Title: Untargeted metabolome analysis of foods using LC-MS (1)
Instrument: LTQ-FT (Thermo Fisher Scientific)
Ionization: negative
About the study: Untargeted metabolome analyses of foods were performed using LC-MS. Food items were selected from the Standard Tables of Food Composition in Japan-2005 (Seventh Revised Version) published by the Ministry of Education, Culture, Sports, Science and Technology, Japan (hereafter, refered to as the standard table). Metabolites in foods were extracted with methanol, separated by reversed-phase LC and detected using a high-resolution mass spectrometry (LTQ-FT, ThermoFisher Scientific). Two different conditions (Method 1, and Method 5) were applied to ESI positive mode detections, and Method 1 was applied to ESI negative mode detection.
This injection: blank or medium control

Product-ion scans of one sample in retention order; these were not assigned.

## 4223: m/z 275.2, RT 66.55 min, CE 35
257.3, 999
259.3, 26

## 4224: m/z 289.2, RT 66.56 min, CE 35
271.3, 999
273.3, 35

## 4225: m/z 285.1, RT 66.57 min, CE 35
267.1, 999
241.3, 369
269.1, 160
223.1, 90
240.6, 73
268.2, 68
249.2, 62
225.3, 36
191.4, 31
145.1, 29
207.3, 28
270.4, 24
242.0, 24
265.8, 23
257.8, 23
211.4, 22
169.1, 21
227.0, 20

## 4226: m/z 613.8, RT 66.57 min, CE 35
595.5, 999
567.4, 715
605.3, 694
544.9, 470
575.2, 470
594.7, 379
570.0, 379
596.2, 375
517.2, 372
508.6, 332
383.4, 272
568.6, 265
472.9, 251
445.9, 236
405.9, 208
425.2, 204
281.6, 185
537.5, 157
553.0, 156
597.9, 148
539.3, 134
514.5, 131
578.3, 114
495.1, 114
398.6, 89
203.3, 87
444.1, 87
554.0, 81

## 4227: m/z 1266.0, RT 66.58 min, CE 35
1106.0, 999
1006.3, 34

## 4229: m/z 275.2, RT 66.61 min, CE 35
257.2, 999
259.2, 22

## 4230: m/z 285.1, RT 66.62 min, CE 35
267.1, 999
241.0, 343
269.2, 135
225.3, 70
265.2, 66
169.2, 63
268.1, 60
255.5, 43
239.6, 41
223.3, 39
249.1, 37
93.0, 36
253.5, 30
257.5, 26
201.3, 25
123.1, 22

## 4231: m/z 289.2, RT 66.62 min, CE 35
271.2, 999
273.3, 35

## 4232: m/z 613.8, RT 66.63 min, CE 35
595.3, 999
596.1, 804
567.0, 504
426.0, 418
540.2, 378
550.3, 358
506.2, 283
295.3, 266
554.1, 264
555.9, 230
528.1, 200
466.1, 199
354.9, 185
339.2, 184
523.5, 174
316.1, 166
569.9, 164
274.9, 131
547.8, 127
578.8, 125
551.0, 112
427.0, 104
311.0, 102
187.4, 97
568.2, 94
581.8, 89
604.7, 88
511.1, 68

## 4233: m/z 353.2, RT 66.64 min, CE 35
335.3, 999
337.3, 119
259.2, 85
309.2, 73
317.3, 41
307.4, 36
293.4, 35
182.8, 32
336.0, 27
291.0, 25
257.1, 23
333.1, 21

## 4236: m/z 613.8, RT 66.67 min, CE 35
595.2, 999
559.9, 680
568.2, 596
596.2, 565
591.1, 559
577.2, 557
353.5, 498
578.2, 470
500.6, 422
567.2, 414
285.3, 283
543.9, 256
570.3, 232
509.8, 230
387.4, 202
355.6, 180
457.8, 180
605.1, 171
511.7, 161
579.2, 161
528.1, 144
568.9, 135
399.1, 111
365.0, 108
548.2, 108
480.1, 104
486.4, 98
385.5, 97

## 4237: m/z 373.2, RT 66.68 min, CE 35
355.3, 999
337.3, 295
329.2, 209
311.4, 136
357.5, 112
327.4, 96
345.0, 96
315.0, 77
356.3, 54
257.0, 46
155.1, 44
217.2, 39
305.2, 35
313.5, 33
157.1, 31
353.3, 30
339.4, 29
203.1, 27
340.7, 24
227.3, 23
341.6, 23
345.9, 21
251.0, 21

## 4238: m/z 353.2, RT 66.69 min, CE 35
335.3, 999
337.2, 117
259.2, 105
309.2, 66
317.1, 48
182.8, 36
307.1, 33
315.0, 26
311.5, 24
243.1, 22
317.9, 20

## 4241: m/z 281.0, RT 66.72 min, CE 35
263.1, 999
265.0, 613
236.9, 298
96.9, 103
213.1, 94
235.2, 89
219.1, 69
238.7, 68
281.1, 66
134.1, 65
245.0, 65
180.2, 54
167.2, 51
277.1, 47
186.5, 46
225.2, 39
109.0, 37
246.2, 32
179.3, 31
208.9, 26
192.0, 21
149.2, 20

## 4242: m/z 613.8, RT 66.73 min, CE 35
567.1, 999
596.3, 943
576.9, 764
417.1, 680
595.2, 664
578.4, 571
556.3, 559
510.2, 528
573.5, 506
583.5, 428
298.1, 410
568.2, 402
560.4, 376
517.4, 368
546.0, 325
539.3, 319
545.2, 306
550.0, 272
571.0, 225
385.2, 215
513.2, 202
528.0, 169
570.4, 158
239.2, 155
259.1, 147
267.0, 133
511.9, 121
243.0, 121

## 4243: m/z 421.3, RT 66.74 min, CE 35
386.1, 999
403.3, 760
404.1, 630
357.4, 549
377.5, 418
387.0, 398
325.3, 389
351.7, 212
363.2, 193
378.1, 192
376.4, 190
353.3, 185
365.9, 151
191.1, 144
158.7, 133
343.5, 122
303.4, 117
181.1, 117
215.2, 114
341.5, 110
232.9, 100
278.9, 94
350.2, 88
339.3, 75
368.4, 75
225.3, 74
287.3, 71
394.1, 64

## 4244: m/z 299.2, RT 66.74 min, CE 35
281.1, 999
237.3, 565
255.1, 230
263.0, 206
253.3, 148
283.0, 137
263.8, 82
211.2, 64
167.1, 61
284.0, 60
219.1, 48
127.1, 35
239.1, 34
213.1, 31
225.2, 28
269.1, 26
171.1, 25

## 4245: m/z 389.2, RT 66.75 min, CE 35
371.3, 999
343.0, 550
353.2, 323
372.4, 234
345.3, 187
293.1, 153
355.3, 126
275.1, 120
312.3, 111
319.5, 111
289.2, 101
241.5, 90
300.9, 78
283.1, 74
200.9, 73
274.2, 62
314.9, 60
199.2, 51
270.0, 49
295.2, 47
311.4, 45
294.0, 39
303.3, 39
359.0, 39
351.2, 38
329.2, 36
313.2, 36
354.1, 35

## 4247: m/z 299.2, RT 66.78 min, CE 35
281.3, 999
237.3, 757
255.2, 507
283.1, 327
263.2, 325
253.2, 215
211.3, 73
219.3, 62
239.4, 52
245.4, 39
205.0, 39
249.3, 35
279.3, 30
213.2, 30
272.3, 29
227.2, 29
185.2, 27
241.2, 24
261.2, 21

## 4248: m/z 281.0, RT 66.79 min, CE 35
237.1, 999
263.2, 970
265.1, 526
235.1, 210
147.2, 182
264.4, 169
239.0, 152
220.8, 137
206.8, 114
223.5, 109
244.9, 97
224.9, 94
210.1, 90
199.3, 77
242.9, 63
253.1, 61
245.5, 56
195.0, 53
233.1, 48
153.9, 39
266.1, 34
169.1, 34
177.3, 33
213.2, 33
128.9, 29
135.0, 29
179.4, 27
193.2, 24

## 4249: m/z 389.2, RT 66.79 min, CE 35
371.2, 999
343.3, 518
289.3, 204
275.1, 201
353.2, 195
345.3, 183
233.1, 146
311.0, 139
303.1, 128
247.2, 118
372.0, 109
335.5, 107
219.1, 85
295.3, 78
327.3, 72
143.1, 70
334.4, 66
157.1, 59
346.0, 54
326.0, 53
373.3, 52
261.1, 52
317.0, 49
213.4, 44
205.0, 41
348.0, 39
308.0, 39
347.1, 37

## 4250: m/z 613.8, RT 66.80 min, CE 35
577.1, 999
595.2, 659
596.2, 520
492.3, 413
461.3, 400
549.7, 395
545.2, 312
482.2, 240
565.7, 202
371.4, 188
578.3, 172
546.1, 171
568.1, 158
203.0, 151
567.1, 145
441.6, 135
452.1, 132
296.1, 131
554.5, 124
555.5, 109
582.9, 92
529.7, 75
548.1, 72
311.0, 70
315.2, 65
557.0, 65
282.8, 65
608.8, 64

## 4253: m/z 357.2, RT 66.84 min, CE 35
339.3, 999
341.2, 198
311.2, 140
323.3, 61
285.1, 53
313.4, 45
315.4, 35
271.4, 34
299.3, 29
227.3, 27
325.2, 26
269.3, 25
243.1, 25
245.2, 25
283.3, 25
187.2, 21

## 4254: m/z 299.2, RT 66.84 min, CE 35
281.3, 999
237.2, 627
263.2, 543
255.3, 409
253.3, 319
283.2, 285
221.4, 110
219.2, 96
211.2, 75
225.1, 74
271.5, 63
282.2, 59
245.2, 58
87.0, 52
262.1, 48
279.2, 38
93.0, 38
185.1, 37
227.3, 35
264.5, 34
256.2, 29
183.0, 28
145.1, 27
149.1, 26
251.0, 26
238.1, 25
230.1, 22
236.0, 21

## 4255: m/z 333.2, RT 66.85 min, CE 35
315.2, 999
271.4, 125
297.3, 104
255.2, 76
289.0, 48
264.2, 27
265.5, 20

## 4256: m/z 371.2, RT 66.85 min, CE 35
353.3, 999
355.3, 100
313.3, 57
325.3, 41
215.0, 41
335.1, 39
326.9, 35
331.0, 28
311.2, 20

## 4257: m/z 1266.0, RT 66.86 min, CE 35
1106.0, 999
1166.6, 163
1229.6, 134
1133.6, 109
923.0, 88
906.5, 62
1223.2, 52

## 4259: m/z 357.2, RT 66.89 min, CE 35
339.3, 999
341.3, 100
311.2, 89
323.3, 75
313.3, 60
295.2, 45
271.3, 38
285.4, 35
321.3, 30
263.1, 30
315.3, 28

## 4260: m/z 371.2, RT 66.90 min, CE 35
353.3, 999
327.1, 112
335.2, 89
355.1, 73
312.5, 57
227.0, 42
311.0, 41
285.2, 40
339.3, 38
357.0, 38
325.2, 30
324.4, 29
333.2, 27
298.8, 26
336.1, 23
329.3, 23

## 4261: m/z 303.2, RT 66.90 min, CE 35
285.2, 999
287.2, 42
241.4, 29

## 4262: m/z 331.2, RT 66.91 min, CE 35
313.3, 999
295.2, 168
297.4, 52
234.9, 44
287.9, 25
269.3, 24
315.4, 21

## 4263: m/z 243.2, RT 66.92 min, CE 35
181.1, 999
225.2, 324
197.0, 56
227.2, 47
226.0, 45
139.0, 33
148.9, 27
198.9, 25

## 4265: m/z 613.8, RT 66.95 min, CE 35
567.3, 999
599.3, 543
568.2, 534
569.1, 513
595.8, 437
551.5, 365
559.8, 324
518.3, 239
613.9, 210
595.0, 168
397.9, 155
413.1, 142
313.4, 126
249.2, 111
573.5, 99
445.3, 85
604.7, 84
332.2, 84
305.1, 84
544.9, 83
524.4, 78
480.9, 78
597.0, 75
522.3, 73
549.3, 68
578.3, 57
541.3, 57
437.5, 52

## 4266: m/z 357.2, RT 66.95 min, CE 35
339.4, 999
341.2, 128
338.7, 103
299.2, 59
323.4, 53
311.0, 46
295.5, 45
313.2, 33
259.4, 27
285.3, 22

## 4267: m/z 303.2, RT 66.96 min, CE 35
285.2, 999

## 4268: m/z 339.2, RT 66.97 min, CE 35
321.3, 999
183.1, 155
323.5, 133
295.0, 89
184.1, 63
322.0, 56
132.0, 28
213.1, 27
303.6, 27
296.6, 26
170.0, 25
309.3, 24
279.0, 24
251.2, 20

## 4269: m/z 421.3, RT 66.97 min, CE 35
325.2, 999
375.2, 937
403.4, 660
357.4, 609
404.2, 389
277.1, 338
385.2, 291
339.4, 242
269.4, 235
323.4, 222
393.3, 215
347.5, 214
219.1, 189
297.7, 169
378.2, 161
413.3, 158
313.3, 145
386.0, 137
349.3, 94
402.6, 85
163.2, 80
328.9, 80
377.3, 67
379.4, 66
405.1, 56
353.9, 53
241.2, 52
333.4, 33

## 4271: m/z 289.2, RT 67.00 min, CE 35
271.2, 999
273.2, 32

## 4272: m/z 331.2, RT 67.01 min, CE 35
313.3, 999
295.3, 209
297.3, 47
235.0, 46
285.1, 43
287.2, 42
269.2, 24
237.2, 20

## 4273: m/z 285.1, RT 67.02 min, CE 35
267.0, 999
241.0, 310
269.2, 225
249.2, 55
225.3, 49
243.2, 39
256.3, 39
265.3, 35
171.0, 34
219.0, 33
257.2, 33
205.4, 32
156.3, 31
221.4, 28
227.2, 24
223.3, 24
222.3, 24
197.1, 23
183.1, 23

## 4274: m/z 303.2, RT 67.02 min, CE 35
285.3, 999

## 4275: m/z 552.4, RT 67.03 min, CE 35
534.4, 999
221.9, 688
456.2, 544
468.5, 337
494.2, 317
506.1, 274
515.8, 260
220.9, 251
508.2, 222
509.1, 189
285.1, 180
502.8, 179
537.1, 177
530.9, 177
462.0, 169
464.2, 129
496.9, 122
507.6, 121
542.9, 101
350.2, 98
203.8, 94
322.2, 91
535.2, 90
207.2, 74
525.5, 67
538.2, 67
498.4, 57
269.1, 57

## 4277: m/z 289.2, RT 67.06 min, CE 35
271.3, 999
273.2, 26

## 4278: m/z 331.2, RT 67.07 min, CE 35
313.3, 999
295.2, 280
234.9, 65
285.2, 41
269.2, 31
297.3, 22

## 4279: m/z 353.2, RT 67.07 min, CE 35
335.3, 999
336.3, 82
337.3, 76
307.2, 71
259.3, 56
309.4, 53
258.7, 47
241.2, 45
279.7, 35
264.0, 32
262.8, 30
240.0, 28
237.4, 26
317.7, 23

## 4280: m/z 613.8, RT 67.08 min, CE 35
595.4, 999
499.5, 986
567.8, 961
544.8, 433
569.4, 431
518.2, 430
549.9, 396
580.0, 381
310.8, 380
575.1, 316
607.1, 201
485.0, 177
529.1, 140
596.3, 134
511.5, 132
399.1, 123
272.1, 122
517.6, 115
546.5, 115
401.4, 115
393.4, 106
339.3, 94
221.3, 90
297.5, 90
516.1, 85
542.4, 82
548.0, 74
276.8, 73

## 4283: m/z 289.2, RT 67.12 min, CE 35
271.2, 999
273.2, 29

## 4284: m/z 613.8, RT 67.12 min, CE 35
570.1, 999
567.3, 908
595.1, 711
576.8, 515
596.0, 408
568.5, 405
494.5, 377
240.2, 357
554.2, 197
392.9, 186
607.2, 185
532.7, 175
321.8, 172
474.1, 168
584.0, 148
538.3, 131
271.3, 112
426.9, 97
556.2, 95
444.2, 84

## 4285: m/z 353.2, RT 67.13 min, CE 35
335.3, 999
337.3, 147
309.2, 144
317.4, 77
307.0, 52
319.2, 50
257.1, 41
237.3, 35
315.0, 33
259.1, 27
293.3, 23
311.0, 21

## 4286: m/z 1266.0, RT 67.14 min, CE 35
1194.2, 999
1106.0, 915
1006.1, 357
1191.8, 300
906.3, 251
1234.7, 63

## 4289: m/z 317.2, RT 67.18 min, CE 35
299.3, 999
273.2, 31
271.2, 31
146.9, 29
255.3, 28
258.6, 24
